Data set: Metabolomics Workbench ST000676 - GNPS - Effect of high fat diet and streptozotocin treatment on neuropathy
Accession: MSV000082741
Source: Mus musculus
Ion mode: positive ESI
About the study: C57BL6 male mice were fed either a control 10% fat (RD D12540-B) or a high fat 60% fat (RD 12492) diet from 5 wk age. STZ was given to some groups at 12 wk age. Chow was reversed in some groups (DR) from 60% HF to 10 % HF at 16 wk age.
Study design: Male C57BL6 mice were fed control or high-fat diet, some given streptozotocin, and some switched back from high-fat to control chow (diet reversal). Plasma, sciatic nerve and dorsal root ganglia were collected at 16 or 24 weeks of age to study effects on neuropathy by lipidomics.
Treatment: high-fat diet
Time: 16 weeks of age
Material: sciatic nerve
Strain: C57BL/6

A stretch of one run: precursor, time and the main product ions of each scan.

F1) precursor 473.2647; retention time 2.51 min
MZ	RA
59.063	0.18
295.191	0.02
378.909	0.01
413.263	0.01
413.295	0.01
455.342	0.01
473.266	1.00

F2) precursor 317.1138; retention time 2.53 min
MZ	RA
59.064	0.03
256.271	0.02
256.964	0.10
257.272	0.06
264.244	0.04
282.249	0.03
299.213	0.02
300.160	0.03
300.256	0.04
317.115	1.00

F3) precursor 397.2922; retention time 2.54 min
MZ	RA
70.067	0.01
119.085	0.07
133.065	0.03
216.946	0.01
263.129	0.05
315.222	0.03
337.184	0.02
354.358	0.04
365.302	0.01
397.291	1.00

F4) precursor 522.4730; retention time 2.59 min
MZ	RA
88.113	0.21
184.072	0.41
343.325	0.13
379.102	0.14
449.125	0.05
504.323	0.07
504.362	0.13
505.236	0.10
505.322	0.08
522.468	1.00

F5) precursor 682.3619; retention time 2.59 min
MZ	RA
393.084	0.01
525.181	0.02
581.238	0.12
637.304	0.21
682.360	1.00

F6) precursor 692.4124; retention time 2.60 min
MZ	RA
119.083	0.08
407.233	0.03
545.261	0.06
563.254	0.10
577.518	0.44
601.303	0.04
610.318	0.05
619.313	0.04
675.386	1.00
692.416	0.70

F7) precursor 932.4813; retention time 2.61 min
MZ	RA
581.242	0.09
637.303	1.00
654.329	0.55
932.475	0.21

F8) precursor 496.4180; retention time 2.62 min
MZ	RA
89.059	0.03
133.085	0.06
177.112	0.05
184.074	0.04
195.122	0.02
221.134	0.02
283.176	0.24
479.396	0.29
494.856	0.01
496.416	1.00

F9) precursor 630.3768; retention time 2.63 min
MZ	RA
100.114	0.06
119.088	0.09
133.066	0.02
263.134	0.04
397.189	0.03
397.207	0.03
531.277	0.31
546.347	0.02
600.315	0.03
630.380	1.00

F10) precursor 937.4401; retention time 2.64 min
MZ	RA
301.141	0.35
659.285	0.86
937.438	1.00

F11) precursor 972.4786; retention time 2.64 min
MZ	RA
581.240	0.13
637.303	1.00
638.307	0.08
654.330	0.37
655.333	0.03
972.479	0.37

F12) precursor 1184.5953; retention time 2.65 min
MZ	RA
397.196	0.06
411.180	0.02
531.272	1.00
548.297	0.17
637.302	0.05
654.328	0.02
1184.595	0.56

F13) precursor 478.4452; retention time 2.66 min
MZ	RA
88.113	0.70
165.088	0.03
173.022	0.03
306.313	0.31
324.318	0.06
324.334	0.04
460.232	0.03
460.322	0.21
461.349	0.04
478.445	1.00

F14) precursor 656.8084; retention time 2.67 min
MZ	RA
525.182	0.05
527.182	0.08
581.242	0.19
582.242	0.09
583.247	0.36
637.302	0.63
639.307	1.00
640.308	0.10
654.329	0.09
656.802	0.25

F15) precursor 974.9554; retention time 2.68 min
MZ	RA
581.240	0.11
637.303	0.99
638.302	0.14
639.305	0.05
654.331	0.26
655.335	0.03
659.282	0.72
660.285	0.05
966.447	0.05
974.955	1.00

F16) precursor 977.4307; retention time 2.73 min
MZ	RA
638.305	0.02
659.285	0.83
660.296	0.05
977.435	1.00

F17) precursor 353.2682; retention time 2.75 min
MZ	RA
74.098	0.03
149.131	0.01
308.294	0.62
336.328	0.19
353.265	1.00

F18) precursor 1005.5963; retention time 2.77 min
MZ	RA
369.296	1.00
945.511	0.13
1005.596	0.53

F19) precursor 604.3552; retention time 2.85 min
MZ	RA
74.098	0.43
235.148	0.06
263.128	0.11
325.270	1.00
326.194	0.05
326.271	0.50
326.286	0.51
441.319	0.35
531.273	0.43
546.357	0.29

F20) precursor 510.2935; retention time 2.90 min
MZ	RA
104.107	0.06
125.001	0.01
167.980	0.05
184.073	0.10
283.177	0.02
449.241	0.31
467.254	0.01
492.340	0.02
493.404	0.01
510.291	1.00

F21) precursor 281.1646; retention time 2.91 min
MZ	RA
121.027	0.03
122.033	0.03
149.023	0.51
150.026	0.71
151.028	1.00
205.083	0.04
206.088	0.08
207.091	0.20
281.167	0.24

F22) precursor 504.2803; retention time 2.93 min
MZ	RA
118.921	0.01
119.085	0.02
161.961	0.02
236.006	0.01
313.273	0.01
443.220	0.31
461.229	0.02
469.338	0.01
487.281	0.13
504.282	1.00

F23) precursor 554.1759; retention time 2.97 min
MZ	RA
207.030	0.08
223.062	0.20
266.999	0.19
281.050	0.22
297.080	0.10
355.068	0.54
371.099	1.00
519.146	0.06
537.153	0.12
554.178	0.25

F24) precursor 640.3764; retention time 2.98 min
MZ	RA
59.065	0.02
102.128	0.11
499.375	0.04
539.235	0.02
539.267	0.04
543.083	0.04
578.197	0.06
597.357	0.04
622.393	0.09
640.379	1.00

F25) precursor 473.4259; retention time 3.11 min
MZ	RA
59.063	1.00
88.114	0.46
195.063	0.05
301.139	0.09
413.266	0.15
415.271	0.05
456.240	0.05
456.344	0.05
456.393	0.04
473.422	0.83

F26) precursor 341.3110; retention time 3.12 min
MZ	RA
59.062	0.50
85.064	0.15
165.071	0.18
220.970	0.14
228.087	0.21
229.045	0.30
301.143	0.18
323.221	1.00
323.240	0.45
323.291	0.14

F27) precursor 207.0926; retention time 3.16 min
MZ	RA
80.950	0.52
129.072	0.82
146.923	0.17
151.029	0.35
165.122	0.37
165.961	0.37
190.070	0.40
192.098	1.00

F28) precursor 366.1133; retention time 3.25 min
MZ	RA
88.077	0.04
88.113	1.00
149.024	0.02
324.217	0.05
325.224	0.06
349.203	0.04

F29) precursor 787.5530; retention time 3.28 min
MZ	RA
184.076	0.05
309.207	0.16
383.245	0.07
443.264	0.81
635.486	0.06
667.515	0.10
727.446	0.07
727.534	0.25
727.563	0.06
787.557	1.00

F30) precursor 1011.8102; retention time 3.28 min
MZ	RA
309.208	0.02
653.496	0.02
667.515	0.58
727.532	0.07
951.740	0.03
951.783	0.02
1011.805	1.00

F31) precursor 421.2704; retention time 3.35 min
MZ	RA
59.061	0.06
112.999	0.26
169.027	1.00
256.996	0.14
314.001	0.08
326.040	0.06
339.191	0.07
386.320	0.09
386.343	0.22
404.338	0.10

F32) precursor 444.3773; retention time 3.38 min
MZ	RA
59.063	0.31
185.119	0.02
310.212	0.02
323.222	0.05
324.229	0.10
384.246	0.04
409.367	0.02
427.215	0.02
427.370	0.05
444.380	1.00

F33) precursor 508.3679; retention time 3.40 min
MZ	RA
88.114	0.29
118.089	0.03
118.123	0.06
184.076	0.03
367.278	0.16
426.319	0.04
448.221	0.03
473.336	0.03
490.373	0.04
508.373	1.00

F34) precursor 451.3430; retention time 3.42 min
MZ	RA
59.063	0.25
60.065	0.05
128.953	0.03
173.075	0.02
301.142	0.05
350.245	0.03
433.348	0.02
433.402	0.02
434.357	0.02
451.342	1.00

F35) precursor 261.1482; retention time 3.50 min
MZ	RA
98.975	1.00
99.979	0.45
139.999	0.16
141.010	0.56
159.034	0.34
160.040	0.74
201.059	0.26
201.094	0.15
220.055	0.05
261.147	0.11

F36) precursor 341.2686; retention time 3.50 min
MZ	RA
71.090	0.17
99.008	0.95
117.018	0.82
152.056	0.11
229.141	0.36
247.052	0.12
267.262	0.10
280.921	0.10
323.225	0.22
341.265	1.00

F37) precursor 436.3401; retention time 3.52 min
MZ	RA
71.086	0.01
113.131	0.03
149.022	0.45
167.033	0.08
261.046	0.02
261.147	0.03
279.160	0.08
391.282	0.52
419.366	0.03
436.337	1.00

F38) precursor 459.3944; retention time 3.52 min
MZ	RA
59.063	0.54
69.046	0.02
171.026	0.04
300.191	0.02
301.138	0.60
301.157	0.10
301.212	0.06
417.119	0.07
442.330	0.10
459.392	1.00

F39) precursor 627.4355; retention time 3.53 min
MZ	RA
59.062	0.05
97.083	0.01
219.170	0.02
301.141	0.04
413.272	0.04
545.203	0.01
567.216	0.02
567.254	0.03
627.435	1.00

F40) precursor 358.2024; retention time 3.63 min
MZ	RA
229.041	0.04
256.964	0.22
297.986	0.02
298.311	0.04
309.280	0.03
313.143	0.03
341.094	1.00
341.301	0.07
341.348	0.03
358.203	0.12

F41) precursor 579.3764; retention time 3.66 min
MZ	RA
59.063	0.02
184.073	0.03
301.141	1.00

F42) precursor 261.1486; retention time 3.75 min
MZ	RA
98.975	1.00
98.982	0.56
99.979	0.35
140.001	0.19
141.006	0.19
158.999	0.79
159.032	0.62
159.998	0.21
160.035	0.28
220.059	0.20

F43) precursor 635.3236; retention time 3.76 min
MZ	RA
163.114	0.02
219.173	0.04
271.208	0.02
279.116	0.02
335.174	0.02
361.096	0.02
467.138	0.08
523.201	0.13
579.259	0.19
635.327	1.00

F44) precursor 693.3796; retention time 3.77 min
MZ	RA
59.063	0.03
301.148	0.03
302.145	0.04
303.146	0.03
413.267	0.04
414.272	0.11
415.272	0.10
578.524	0.10
676.514	0.01
693.381	1.00

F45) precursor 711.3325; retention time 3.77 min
MZ	RA
59.063	0.06
184.071	0.01
266.980	0.03
321.330	0.01
414.274	0.03
432.246	0.01
433.407	0.01
609.109	0.01
650.951	0.02
711.337	1.00

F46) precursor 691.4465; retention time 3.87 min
MZ	RA
301.140	0.32
413.265	1.00

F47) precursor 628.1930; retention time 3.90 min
MZ	RA
223.063	0.22
266.997	0.15
281.050	0.15
341.018	0.15
355.069	0.86
371.100	1.00
429.087	0.12
445.121	0.25
593.155	0.10
628.194	0.88

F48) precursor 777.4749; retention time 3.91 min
MZ	RA
179.106	0.06
219.174	0.34
468.219	0.04
524.279	0.18
592.269	0.06
648.329	0.30
686.359	0.04
704.389	0.17
742.436	0.04
777.483	1.00

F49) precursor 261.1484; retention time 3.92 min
MZ	RA
98.977	1.00
99.978	0.32
140.000	0.36
141.007	0.16
159.036	0.26
160.037	0.35
201.024	0.13
201.068	0.32
226.185	0.11
244.201	0.12

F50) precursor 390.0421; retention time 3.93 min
MZ	RA
149.023	0.70
297.272	0.68
329.896	0.44
345.837	0.83
348.997	0.69
355.073	0.54
355.288	1.00
373.182	0.47
373.305	0.76
373.325	0.55

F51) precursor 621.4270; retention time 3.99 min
MZ	RA
59.064	0.05
184.071	0.21
413.262	0.03
459.205	0.02
526.223	0.03
538.243	0.02
556.279	0.03
561.266	0.03
586.320	0.02
621.427	1.00

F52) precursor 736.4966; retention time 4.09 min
MZ	RA
59.062	0.03
184.070	0.09
413.261	0.07
551.460	0.16
676.211	0.03
676.251	0.02
676.398	0.03
718.474	0.10
719.453	0.02
736.496	1.00

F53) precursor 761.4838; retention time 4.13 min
MZ	RA
179.105	0.03
184.072	0.02
219.173	0.67
688.393	0.03
744.455	0.10
761.482	1.00

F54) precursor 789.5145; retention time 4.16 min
MZ	RA
59.063	0.01
184.074	0.06
185.075	0.01
219.178	0.01
413.263	0.01
604.535	0.17
727.314	0.02
729.328	0.01
771.550	0.01
789.517	1.00

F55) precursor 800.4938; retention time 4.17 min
MZ	RA
59.061	0.02
149.023	0.03
262.151	0.02
391.285	0.15
392.283	0.20
393.289	0.13
410.299	0.03
414.260	0.03
685.605	0.02
800.495	1.00

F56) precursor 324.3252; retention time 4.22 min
MZ	RA
86.098	0.02
121.028	0.01
149.023	0.37
205.086	0.17
279.085	0.02
279.105	0.01
279.158	0.39
324.324	1.00

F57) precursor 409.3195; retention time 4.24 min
MZ	RA
71.087	0.03
113.134	0.04
149.023	0.75
150.027	0.37
167.035	0.13
168.037	0.08
262.154	0.03
279.157	0.04
280.160	0.11
392.288	1.00

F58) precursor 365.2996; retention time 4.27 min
MZ	RA
109.100	0.05
123.119	0.02
149.022	0.08
244.917	0.03
249.040	0.03
262.218	0.03
304.852	0.03
320.281	0.05
320.298	0.15
365.301	1.00

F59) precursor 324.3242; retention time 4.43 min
MZ	RA
86.092	0.01
149.023	0.33
205.085	0.10
223.103	0.01
279.097	0.03
279.158	0.25
307.174	0.01
324.327	1.00

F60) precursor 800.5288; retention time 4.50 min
MZ	RA
149.020	0.05
280.156	0.04
391.283	0.22
392.286	0.34
393.285	0.19
685.613	0.07
782.555	0.03
782.582	0.04
782.650	0.04
800.535	1.00
